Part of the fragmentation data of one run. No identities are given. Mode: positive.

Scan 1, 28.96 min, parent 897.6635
mz,intensity
373.3357,11
406.2024,13
413.3864,16
429.4304,19
437.9270,16
471.2688,17
480.0060,16
491.8682,12
529.4045,14
545.6211,21
586.3672,10
601.5494,22
642.9156,14
663.2838,15
714.5779,10
729.4664,23
769.7839,27
802.6833,11
818.1675,30
851.0477,19
859.8124,21
897.6677,999

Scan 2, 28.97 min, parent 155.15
mz,intensity
84.9255,41
96.0082,69
108.9528,43
112.0858,167
113.0085,128
113.9309,999
126.9835,247
134.0616,90
137.1259,357
138.0287,191

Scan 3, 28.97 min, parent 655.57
mz,intensity
286.1494,196
301.0543,328
325.2801,169
355.3431,168
369.2090,240
371.3535,220
385.2961,191
402.0429,235
463.1953,182
468.5573,318
483.4292,170
508.4573,221
509.2583,343
517.3254,224
555.1935,176
569.4437,180
595.3422,353
596.3539,224
611.3711,204
619.2814,257
637.3109,999
638.1429,745

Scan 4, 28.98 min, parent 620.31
mz,intensity
419.2262,66
455.3298,83
499.4030,529
500.3078,999
501.2598,132
513.7621,67
532.1462,83
539.5583,143
540.3384,138
560.2404,91
561.2159,128
573.5670,77
574.5289,131
575.2239,153
576.4792,174
577.2552,97
584.7920,114
592.5366,127
601.3045,89
602.1010,336
603.1230,146
620.3052,632

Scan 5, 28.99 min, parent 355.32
mz,intensity
295.0738,63
296.1813,61
313.1934,999
314.1107,655
331.0313,260
332.0999,158
337.1316,65
338.0783,44

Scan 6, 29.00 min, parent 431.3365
mz,intensity
247.1818,27
289.3072,23
345.9282,20
362.0546,31
362.7284,53
369.1154,22
371.1504,38
374.9527,23
385.1193,33
386.2263,61
387.1631,65
388.0434,50
389.1578,31
395.1336,34
399.0779,22
402.1394,20
403.1842,49
404.1999,26
413.1941,999
414.1388,136

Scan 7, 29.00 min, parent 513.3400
mz,intensity
277.1122,73
295.2679,215
319.0948,70
389.1856,92
398.3448,116
399.3321,94
416.1943,100
425.2508,89
427.4706,86
441.3451,469
451.2140,127
453.0079,118
454.2532,71
467.1491,135
468.4448,72
469.2537,333
470.1611,201
471.0837,215
481.1632,164
485.1696,135
495.1840,999
496.1206,524

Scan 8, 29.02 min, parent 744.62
mz,intensity
318.2985,228
369.3527,159
424.4410,198
448.4550,264
455.1614,165
489.4364,205
490.7195,222
544.1630,202
557.4058,214
583.3072,197
601.2177,159
616.3851,332
639.2584,157
640.0104,160
657.3917,174
670.6639,244
673.3475,176
701.3819,483
702.2751,167
708.0530,240
726.4134,999
727.2565,274

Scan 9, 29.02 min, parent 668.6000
mz,intensity
371.3035,155
375.2938,238
396.1811,159
405.1668,148
452.3023,291
488.1123,182
496.2448,224
503.5101,145
523.2062,163
540.3616,146
567.4106,252
570.4485,146
611.0240,183
612.7838,204
621.8102,352
623.2903,646
624.3785,483
625.3096,550
630.4108,222
641.4973,245
650.2993,999
651.4771,863

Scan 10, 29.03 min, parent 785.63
mz,intensity
287.0769,370
401.2682,217
446.1543,296
471.3165,217
489.4540,417
534.2491,218
573.3620,315
613.3134,189
649.7926,370
683.1276,796
709.4796,425
724.2343,258
725.3076,620
726.3856,262
727.5453,585
730.2166,216
741.4680,643
742.9146,268
743.4824,999
767.3268,678
768.5191,383
784.0239,275

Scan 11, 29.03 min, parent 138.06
mz,intensity
54.0547,49
55.9677,207
59.9676,74
67.0260,73
68.9898,158
69.9322,157
81.8737,212
83.0075,174
95.9752,485
109.0039,368
110.0518,999
110.9235,937
119.9989,362
120.8343,525
123.1101,76

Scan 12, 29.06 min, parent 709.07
mz,intensity
358.9956,122
371.2074,118
379.1153,80
519.3064,77
533.1957,103
544.2109,79
561.9974,82
575.8234,155
581.2917,106
607.4053,75
624.2755,76
632.2401,72
639.2313,81
644.5742,102
663.2623,999
664.4584,215
665.3541,358
666.3337,75
673.4756,70
676.3452,107
690.3165,411
691.2870,247

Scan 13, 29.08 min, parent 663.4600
mz,intensity
495.3282,23
543.4113,556
544.5076,100
551.1913,463
583.5225,30
607.1211,999
607.6658,198
619.5457,22
627.2682,39
635.3248,20
645.2784,62

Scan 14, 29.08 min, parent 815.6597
mz,intensity
412.9205,156
477.1534,156
519.2429,246
551.3191,190
655.6399,209
687.3076,274
700.0942,229
728.9836,175
748.6631,230
755.2318,257
756.9157,653
757.5145,999
759.8716,182
768.8264,263
769.5275,223
773.3713,620
779.2880,249
787.4617,232
797.3242,517
798.5356,352
799.3691,301
800.2354,190

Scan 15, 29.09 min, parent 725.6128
mz,intensity
353.1890,152
431.1426,999
433.1636,128
447.1193,99
449.0949,129
452.4077,79
461.2264,189
473.3236,145
570.1284,154
593.2653,126
646.6039,92
661.2722,86
662.7476,88
674.1415,99
679.2338,104
680.9642,84
682.2801,82
683.4629,126
689.4960,147
698.1691,121
707.2282,359
708.4791,95

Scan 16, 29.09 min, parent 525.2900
mz,intensity
267.1659,148
310.9156,147
375.2270,123
396.9865,133
401.3437,124
434.1624,129
440.2519,144
464.3394,178
465.2522,278
466.2246,139
466.9594,176
469.0833,156
475.4644,149
479.0641,419
481.2298,286
489.1443,155
497.1303,199
498.1897,158
506.2632,419
507.0867,999
508.2245,769
511.3437,196

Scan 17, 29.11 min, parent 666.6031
mz,intensity
328.1075,255
358.1315,405
372.4314,225
428.2757,289
429.9362,228
522.8076,187
546.3063,275
547.3098,195
550.2285,330
561.2519,430
602.4169,232
609.1803,301
610.3078,266
619.7780,270
622.5162,662
623.3929,475
625.5013,297
630.4565,423
648.3229,707
649.2862,999
652.7311,205
666.6109,341

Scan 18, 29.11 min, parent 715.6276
mz,intensity
247.2340,175
311.2962,165
368.1119,197
371.2897,213
381.0913,196
467.1805,196
507.3966,183
569.4250,169
570.0156,230
588.1287,490
595.3208,239
602.2313,224
613.2399,204
633.7905,185
641.2967,219
653.0725,205
655.2054,153
657.5906,158
679.3608,191
689.4214,175
697.3158,999
698.3639,397

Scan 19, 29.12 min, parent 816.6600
mz,intensity
276.7380,75
369.1154,87
382.1265,220
405.1967,95
411.2899,65
416.2443,76
424.8635,126
427.2616,94
461.7068,74
462.3176,123
493.3085,139
505.9830,124
512.0163,120
528.2037,90
615.4918,74
726.5146,205
756.9853,111
758.3706,999
774.3704,535
776.6125,99
780.3474,190
798.2792,278

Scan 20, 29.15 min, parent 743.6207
mz,intensity
301.2832,88
341.2633,85
355.1814,86
359.3995,91
367.0028,135
383.1343,96
391.1253,145
491.4145,127
540.1139,217
580.4152,84
605.1171,100
610.8737,106
640.3327,90
657.5136,133
672.4835,140
681.4926,108
699.2751,278
707.1746,163
715.7485,103
724.5391,86
725.4551,999
727.3757,375

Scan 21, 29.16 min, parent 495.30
mz,intensity
329.2775,156
352.2931,283
379.2291,107
407.3321,235
415.2473,148
433.3085,139
434.3382,155
435.1012,176
437.3177,340
439.3291,208
449.1744,282
451.2753,337
452.3020,172
453.2021,293
454.1840,94
459.3040,93
460.1884,133
463.1962,105
467.0602,230
468.3091,143
477.1760,999
478.1740,613

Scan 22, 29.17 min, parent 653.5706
mz,intensity
319.8362,72
328.2115,41
333.1323,42
348.1693,61
358.3875,41
373.2774,45
383.3128,212
384.1846,117
516.3735,44
518.0627,70
525.2716,90
539.1997,59
552.2510,50
586.1043,76
595.1308,77
610.3860,127
611.1121,103
626.3304,55
636.3576,297
637.0533,142
637.5971,102
653.5696,999

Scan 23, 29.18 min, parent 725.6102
mz,intensity
265.2741,153
346.1983,203
429.1055,125
431.1254,547
432.1223,999
440.3087,135
449.2770,384
450.1369,235
456.1905,151
457.8231,141
473.1006,207
598.4645,228
599.4561,158
654.3056,128
666.2991,165
682.1617,321
683.2231,181
684.2341,143
688.2963,139
690.6012,128
708.1947,337
709.1914,218

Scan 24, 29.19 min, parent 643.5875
mz,intensity
354.1302,84
369.2236,77
370.9574,78
377.3939,75
379.1421,99
382.2484,74
445.3665,98
454.2079,75
515.3233,212
532.1633,73
575.3036,172
581.3590,167
583.5166,96
597.2670,105
599.4287,565
607.2334,314
608.0810,238
614.6667,106
616.1999,143
625.3704,999
626.3663,404
628.0320,74

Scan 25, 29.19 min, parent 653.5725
mz,intensity
172.1994,170
201.1320,301
303.3092,152
359.1955,303
373.1364,227
383.4337,935
397.2549,176
434.3881,135
473.3367,584
477.2732,159
481.4440,196
517.3693,150
519.2017,141
527.3176,140
551.2175,269
589.5633,167
607.5312,258
609.3467,390
617.5220,360
625.4007,168
635.2249,999
635.8456,241

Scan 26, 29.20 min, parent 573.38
mz,intensity
301.2000,174
427.2763,136
443.2719,275
445.3401,264
446.7476,227
448.5056,140
489.4408,370
500.5280,117
501.3862,127
512.2952,137
514.2836,291
527.4209,131
529.4055,275
530.4273,229
531.3224,599
532.3295,133
537.3345,229
538.1996,205
545.2026,280
555.2445,999
556.2613,813
564.1268,122

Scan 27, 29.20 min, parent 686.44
mz,intensity
356.4215,105
365.2872,118
374.1035,182
499.9934,122
517.4152,123
530.3581,117
558.7338,176
559.5182,191
561.4020,178
595.9797,139
605.3566,144
618.2056,128
626.0989,310
627.3022,138
628.2401,272
638.9966,113
641.8259,168
643.2710,117
645.3317,124
658.2128,216
667.7921,203
668.4142,999

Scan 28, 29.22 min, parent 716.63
mz,intensity
302.3513,440
355.9653,277
357.3157,217
506.2420,257
509.9294,303
528.1623,200
539.9679,245
546.0632,286
556.5586,982
580.3353,210
589.4469,343
631.2472,234
641.4044,222
652.5707,291
653.3350,277
657.4047,251
658.3096,329
659.6293,307
672.2538,903
673.3391,226
698.3254,573
699.3279,999

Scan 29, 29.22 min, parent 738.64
mz,intensity
360.2982,518
389.1621,203
418.3416,226
454.2708,238
461.5462,354
486.4224,429
537.2548,314
595.3304,196
608.1475,268
610.3871,311
611.3586,434
654.0704,228
666.4027,346
679.4657,373
681.6523,216
693.4969,194
694.2263,222
695.2775,368
710.3292,297
720.3883,999
721.6044,598
722.2598,195

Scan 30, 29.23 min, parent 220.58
mz,intensity
113.9736,88
149.9799,195
160.0822,162
160.9557,140
162.0822,231
164.1794,195
165.0399,141
174.0367,130
175.0499,193
176.1681,250
177.0790,337
178.0031,566
179.0898,306
179.9248,126
190.0946,141
191.0179,116
192.0563,484
193.1751,171
202.0614,999
203.0889,914
204.0818,509
205.0482,155

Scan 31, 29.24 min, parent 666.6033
mz,intensity
355.1980,100
361.2274,141
410.4085,162
413.9630,104
441.2728,107
446.3636,142
477.6915,149
479.3314,115
480.4122,108
507.4661,137
539.4788,124
554.3665,120
579.6320,107
591.5223,160
605.2593,189
607.6027,410
613.2348,350
621.4205,315
623.2819,386
639.2098,151
649.2001,999
650.2607,469

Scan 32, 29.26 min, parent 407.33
mz,intensity
201.1317,76
203.9943,154
253.0084,77
268.9881,76
307.2867,75
333.2784,74
345.2562,93
347.2572,121
348.1312,283
349.1687,131
361.1355,205
362.2007,271
363.1979,177
364.1614,248
365.0173,121
366.3676,101
371.2681,116
376.3135,73
379.2672,190
389.1623,999
390.1744,307
391.0421,98

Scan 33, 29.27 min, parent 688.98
mz,intensity
357.0579,195
363.8703,252
380.1312,205
433.2017,157
471.4027,175
571.4598,224
588.4465,196
589.2975,156
603.2883,227
615.7526,183
621.0001,388
628.0983,162
629.4460,321
633.5123,160
643.0953,156
644.2067,272
645.4874,199
651.4119,212
653.4444,761
660.4674,330
670.5150,999
671.3866,346

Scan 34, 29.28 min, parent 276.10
mz,intensity
176.0609,96
179.0344,99
188.0893,138
190.0223,190
191.9235,94
202.0932,121
202.9410,111
205.2128,155
216.1030,199
217.0887,233
218.0925,145
219.2301,88
230.0937,283
231.2418,110
232.1074,243
233.0946,212
234.1154,172
248.1939,294
257.0494,306
258.1045,999
259.0047,150
261.1578,100

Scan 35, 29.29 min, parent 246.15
mz,intensity
146.0470,64
160.0337,71
174.1776,98
175.9210,72
185.8974,94
187.0786,198
188.1474,234
189.0612,59
190.1383,65
200.0339,227
201.1137,74
202.1564,268
204.1119,265
205.1672,103
210.1478,83
216.2573,133
217.1458,62
218.1317,263
222.8543,54
228.1495,999
229.1255,271
231.1129,210

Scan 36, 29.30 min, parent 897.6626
mz,intensity
380.3368,189
405.3692,107
448.2639,226
457.1119,169
459.0727,138
478.0158,323
489.1987,175
511.3636,240
517.3641,103
522.4100,999
547.3176,348
578.2779,162
603.2026,95
685.4857,360
704.3706,96
725.6481,292
733.5742,178
737.3702,93
797.8740,130
839.6685,149
879.6458,627
880.2632,363

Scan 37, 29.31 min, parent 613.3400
mz,intensity
282.1878,132
313.9223,169
387.0483,111
416.4730,216
433.1091,133
444.7342,107
453.9665,151
477.2078,153
503.2617,113
507.3731,215
515.4438,113
525.5030,118
545.3254,144
551.1355,138
567.1657,298
569.3153,267
570.5715,149
574.4969,115
577.3250,168
594.4105,199
595.1664,999
596.1108,351

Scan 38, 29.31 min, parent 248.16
mz,intensity
160.0548,60
161.9541,99
163.0607,51
164.1523,74
176.2036,76
178.0655,75
188.0752,216
189.1293,104
190.0721,87
197.1167,89
202.1190,287
203.0135,162
204.1436,122
205.1498,175
206.0118,166
206.9111,56
218.1517,102
220.1671,311
220.8942,53
230.1223,999
231.1376,175
233.0724,58

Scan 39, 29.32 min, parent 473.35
mz,intensity
288.3456,39
321.2968,50
361.2327,99
371.2144,74
400.0632,53
401.1889,85
412.3629,75
413.2533,999
414.1852,63
417.2057,499
427.2000,55
429.2377,187
430.2191,146
431.1847,994
431.9104,56
437.3779,64
441.0505,54
441.7317,49
445.2539,71
453.9617,106
455.2095,595
456.3167,177

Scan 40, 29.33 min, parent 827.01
mz,intensity
365.1677,201
420.3311,242
481.5247,333
513.3098,209
541.2503,213
551.3021,204
622.3612,664
625.9578,225
627.5401,348
638.1500,340
664.2125,252
681.5323,236
690.2630,231
699.1942,566
753.2505,236
754.4270,416
755.5086,317
782.4823,608
783.2227,343
807.8409,569
808.7312,999
817.6448,251

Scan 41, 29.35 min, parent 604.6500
mz,intensity
250.9351,155
307.0772,122
402.2606,139
423.2317,262
459.3336,169
476.3776,174
477.1134,190
490.1190,136
495.4319,175
520.4090,257
542.2431,133
545.2287,423
557.5096,126
559.3829,275
560.3095,188
561.3981,438
568.4157,251
574.3996,460
576.1758,262
577.4193,173
586.3668,999
587.0412,900

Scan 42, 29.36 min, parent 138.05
mz,intensity
95.0732,205
95.9339,648
96.8808,791
98.1187,35
106.1271,43
107.8841,39
108.9588,36
110.0518,999
119.9229,374
121.1428,293
123.0467,71

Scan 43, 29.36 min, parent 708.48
mz,intensity
274.1689,154
336.1710,102
372.2249,109
427.0472,95
533.1432,119
544.0044,100
564.5551,122
570.8487,145
581.4634,100
587.6021,161
588.5122,784
589.7756,139
607.3272,99
636.6182,102
663.2568,999
664.3093,137
665.3016,137
670.4347,203
672.4585,131
680.3284,97
690.2287,519
691.2859,250

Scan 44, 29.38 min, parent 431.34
mz,intensity
227.0793,23
275.2263,34
316.2425,22
343.1256,39
346.2621,22
357.1161,22
358.2673,23
362.7569,81
370.2410,23
371.1168,29
372.1819,71
379.8132,24
385.1158,39
386.1835,35
387.2466,44
388.2682,72
389.0282,27
395.2516,41
403.2965,46
404.3868,45
413.2112,999
414.1816,167

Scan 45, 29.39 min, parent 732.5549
mz,intensity
394.3237,163
412.0501,182
419.3678,204
437.4659,163
438.3163,195
444.0074,182
475.0655,190
533.4984,238
538.4598,261
645.8307,333
647.4052,173
653.4961,177
656.4162,173
672.5917,165
683.3831,184
685.5536,390
686.5098,206
688.3588,256
696.4681,304
700.5100,156
714.2042,999
715.2397,393

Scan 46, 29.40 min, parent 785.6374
mz,intensity
355.2248,171
363.1425,144
369.0613,185
489.2777,236
491.1247,192
493.0833,175
529.2710,192
589.0011,129
611.2206,129
618.8961,139
628.7321,148
641.3691,154
656.9207,175
657.5009,365
682.9960,801
703.6023,142
725.3087,261
727.7474,204
738.9306,280
741.8137,174
743.6288,999
767.4855,375

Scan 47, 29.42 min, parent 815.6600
mz,intensity
290.2565,84
463.3593,102
467.0578,79
472.2148,72
504.8990,90
523.3264,116
531.6187,71
537.2853,127
589.2740,73
604.0267,170
625.3580,94
643.6305,83
687.2127,67
729.3429,120
735.5034,79
741.7488,62
747.2748,70
757.4604,999
773.5930,342
783.4457,113
797.6351,132
799.2295,146

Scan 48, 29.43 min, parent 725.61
mz,intensity
295.1280,98
331.4083,123
350.2273,65
388.0133,66
417.0715,85
430.9666,999
431.6778,82
441.4160,70
445.3273,241
449.1156,139
472.4085,89
473.3485,137
593.3534,172
657.2084,94
679.2988,93
681.1110,118
681.6616,84
683.0253,82
683.6319,76
689.2850,96
707.3856,482
708.3012,139

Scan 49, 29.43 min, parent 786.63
mz,intensity
363.1431,106
390.0472,201
433.2702,109
437.1349,100
438.3181,138
456.3847,99
489.2306,241
526.9497,122
534.0558,97
554.3462,137
588.0096,96
607.3710,113
658.3632,95
663.2943,999
722.3175,124
723.3502,121
728.0660,125
728.6339,152
744.4417,407
745.2875,166
768.0172,511
768.7147,103

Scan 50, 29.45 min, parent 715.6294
mz,intensity
291.2016,675
365.4500,416
403.2386,412
407.3122,533
427.2486,389
485.2126,379
497.2719,501
504.5163,779
514.3445,440
551.3293,374
578.2497,413
589.3240,467
595.4787,802
596.5135,559
644.0334,413
671.5784,516
672.2776,684
679.4656,452
687.2717,383
696.9020,571
697.4401,999
698.1097,471

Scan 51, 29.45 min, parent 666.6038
mz,intensity
355.2094,240
364.1835,245
403.3663,191
493.4813,192
534.4431,280
538.5941,372
539.1851,346
547.4810,202
569.5318,274
601.8058,342
605.5295,186
606.4349,216
607.2063,187
609.7963,352
616.0969,404
620.0250,214
622.1637,768
623.2842,538
638.3753,193
647.7271,540
648.4690,999
649.2514,736

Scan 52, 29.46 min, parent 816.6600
mz,intensity
344.1913,347
358.8657,189
374.0049,370
417.1875,219
427.4212,185
477.0074,245
481.4319,187
520.1170,182
531.0820,280
612.4857,217
618.0645,216
626.3690,362
669.4839,250
688.4775,532
690.3220,238
716.9993,279
757.3617,432
758.7343,999
771.8824,181
772.4506,258
774.0717,307
775.4991,275

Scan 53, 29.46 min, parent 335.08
mz,intensity
202.1472,85
261.2311,69
263.3268,66
271.0573,64
272.1003,71
273.2070,95
274.1075,87
275.1133,102
276.1208,67
287.9454,112
289.1561,72
290.0900,114
291.2733,130
292.0857,102
292.9618,60
303.0986,77
306.3073,109
307.1105,141
307.9440,91
316.1845,298
317.0607,999
318.1364,158

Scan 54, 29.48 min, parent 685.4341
mz,intensity
210.9818,192
285.2888,316
377.0199,180
393.1852,257
420.2159,360
430.2223,230
463.5258,211
526.5191,191
579.6747,237
606.3374,189
615.2062,198
617.5673,203
625.7572,344
639.5987,545
640.4510,323
641.5090,999
642.5093,282
648.5147,204
657.6122,207
666.9194,472
667.5261,643
668.2728,597

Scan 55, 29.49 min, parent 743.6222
mz,intensity
328.1451,234
353.0929,266
395.1551,241
451.4222,333
468.4278,357
498.2531,240
520.2529,250
532.1543,333
547.4771,265
558.4683,351
581.0305,392
648.0842,229
669.3884,296
683.3906,396
684.3611,890
685.2945,458
696.9821,461
699.1339,311
704.4290,248
725.5562,999
726.2359,410
727.2697,486

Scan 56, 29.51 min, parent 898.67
mz,intensity
364.1337,308
382.7858,162
410.0379,178
441.4189,177
456.2832,506
463.3178,190
468.2148,275
474.2269,285
477.5052,213
500.4942,238
501.2245,454
505.9066,214
539.0040,199
574.4483,255
612.3988,445
654.9244,484
694.4031,180
724.0401,154
836.9271,215
842.2410,324
855.6133,148
880.6290,999

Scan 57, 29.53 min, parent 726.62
mz,intensity
379.2043,159
430.8723,347
432.0078,611
441.3576,220
446.3016,344
472.5788,182
481.0456,254
551.3430,175
553.3207,138
562.1840,231
564.7393,227
594.2391,352
641.5735,237
659.3418,152
668.4854,169
680.4425,436
682.3047,285
684.2529,155
690.9819,174
698.7386,147
708.3305,999
709.0078,161

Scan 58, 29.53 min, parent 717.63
mz,intensity
261.8782,306
270.2827,354
345.1007,344
365.8114,302
383.1658,366
392.9496,409
423.4081,408
444.9274,522
462.1389,556
482.9515,501
523.3985,406
583.1812,501
586.8934,427
608.2654,424
618.1608,320
659.4533,891
672.1713,310
673.5347,999
682.2740,515
687.2881,319
699.4022,994
700.4036,454

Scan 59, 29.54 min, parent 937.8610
mz,intensity
302.3684,202
404.0368,451
448.2672,869
469.2138,286
486.3228,308
506.2016,212
535.2104,293
593.0243,195
628.2608,494
703.6357,455
719.1288,263
721.9100,271
737.8090,999
750.5326,276
775.8160,893
833.7068,399
835.3364,366
869.4933,557
901.3303,300
919.4175,358
936.1730,700

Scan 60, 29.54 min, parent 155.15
mz,intensity
72.8847,999
84.9821,28
111.1103,25
113.0185,42
113.8425,242
137.0450,56
138.0321,36

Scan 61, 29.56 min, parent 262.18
mz,intensity
174.0566,102
176.1455,82
188.1925,40
189.0447,55
190.8957,36
203.1516,68
203.9355,81
206.0439,41
216.0033,131
217.0970,56
218.0575,125
219.1324,81
220.0406,161
220.9698,49
230.2094,59
231.1492,51
232.0039,67
233.0898,58
234.1973,180
244.1008,999
245.2074,161
247.1163,90

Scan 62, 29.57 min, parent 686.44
mz,intensity
356.1998,402
362.2282,241
397.1615,290
406.3139,398
466.0945,332
479.2557,461
511.5301,441
514.4731,339
517.0828,281
526.3105,764
559.3215,341
563.6151,486
588.1715,383
617.8969,245
618.6469,330
629.4205,402
641.3301,242
643.0767,543
643.5995,313
659.2172,341
667.8531,450
668.4752,999

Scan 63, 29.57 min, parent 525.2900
mz,intensity
299.8819,104
300.8043,127
319.2653,196
354.9325,117
364.2220,130
368.2999,114
379.1811,164
397.4811,130
457.0712,159
465.0671,127
467.0937,197
479.1340,182
480.2994,138
481.1740,105
483.3543,127
489.0378,131
497.2441,165
498.2950,138
506.0399,147
507.2042,999
508.2073,805
510.0472,118

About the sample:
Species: Spheciospongia vesparium
Acquired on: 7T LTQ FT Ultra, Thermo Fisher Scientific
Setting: near-shore hard bottom reef
Method: reverse phase LC, positive ESI, FT-ICR
Material: seawater dissolved organic matter extract
Treatment: exhalent seawater
Study: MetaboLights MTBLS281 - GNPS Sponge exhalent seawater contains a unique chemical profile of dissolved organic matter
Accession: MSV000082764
